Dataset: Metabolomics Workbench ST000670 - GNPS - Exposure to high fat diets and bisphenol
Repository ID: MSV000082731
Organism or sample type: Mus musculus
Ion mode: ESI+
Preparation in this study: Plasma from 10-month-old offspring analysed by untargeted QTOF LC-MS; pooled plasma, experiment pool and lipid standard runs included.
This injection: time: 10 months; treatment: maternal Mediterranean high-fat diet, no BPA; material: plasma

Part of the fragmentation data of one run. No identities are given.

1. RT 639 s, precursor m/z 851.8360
m/z 551.5053 30; 552.5086 38; 577.5212 65; 578.5248 100

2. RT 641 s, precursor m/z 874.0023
m/z 575.5027 19; 576.5076 5; 577.5180 100; 600.5033 4; 601.5200 11; 603.5361 5

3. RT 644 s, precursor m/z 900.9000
m/z 161.1333 3; 369.3528 100; 577.5201 4; 601.5203 43; 603.5349 19; 716.6342 15; 883.7787 5

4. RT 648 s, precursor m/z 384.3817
m/z 119.0857 3; 133.1013 5; 135.1158 3; 147.1174 12; 149.1319 4; 159.1158 3; 161.1322 13; 175.1475 6; 201.1654 5; 203.1800 3; 215.1783 6; 243.2110 5; 257.2240 3; 273.2586 3; 287.2742 3; 367.2712 3; 369.3523 100

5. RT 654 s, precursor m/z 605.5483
m/z 113.1391 2; 265.2549 3; 383.3283 3; 383.3655 7; 397.3836 43; 478.3913 72; 605.5511 100

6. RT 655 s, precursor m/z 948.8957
m/z 872.7797 4; 909.7902 100; 945.8635 26; 948.8924 19

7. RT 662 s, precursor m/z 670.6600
m/z 369.3521 39; 370.3559 100; 371.3588 71

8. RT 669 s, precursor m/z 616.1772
m/z 149.0225 79; 167.0336 6; 279.1606 4; 391.2861 18; 557.1622 14; 616.1788 100

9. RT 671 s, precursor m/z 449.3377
m/z 59.0626 47; 149.0203 5; 391.2740 28; 413.2693 100; 413.3087 9; 424.1576 6; 436.3553 36

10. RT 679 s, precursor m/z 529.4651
m/z 147.1181 7; 201.1632 4; 203.1775 5; 217.1950 3; 219.1784 3; 235.1693 5; 257.2318 4; 397.3112 5; 397.3847 100; 487.4516 5; 529.4590 30

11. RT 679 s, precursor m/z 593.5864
m/z 57.0703 6; 201.1677 3; 219.1788 13; 233.1944 3; 235.1686 13; 235.1905 10; 243.2074 3; 397.3123 9; 397.3819 100; 487.4443 7; 529.3899 10; 529.4354 8; 529.4605 59; 593.5874 99

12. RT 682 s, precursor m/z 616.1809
m/z 251.0439 6; 307.1080 3; 325.2151 1; 363.1660 2; 363.1816 3; 391.2820 8; 413.2688 37; 475.2960 12; 492.3390 2; 492.4055 28; 492.4273 6; 498.1527 5; 557.1577 4; 588.2659 2; 598.1608 2; 616.1800 100
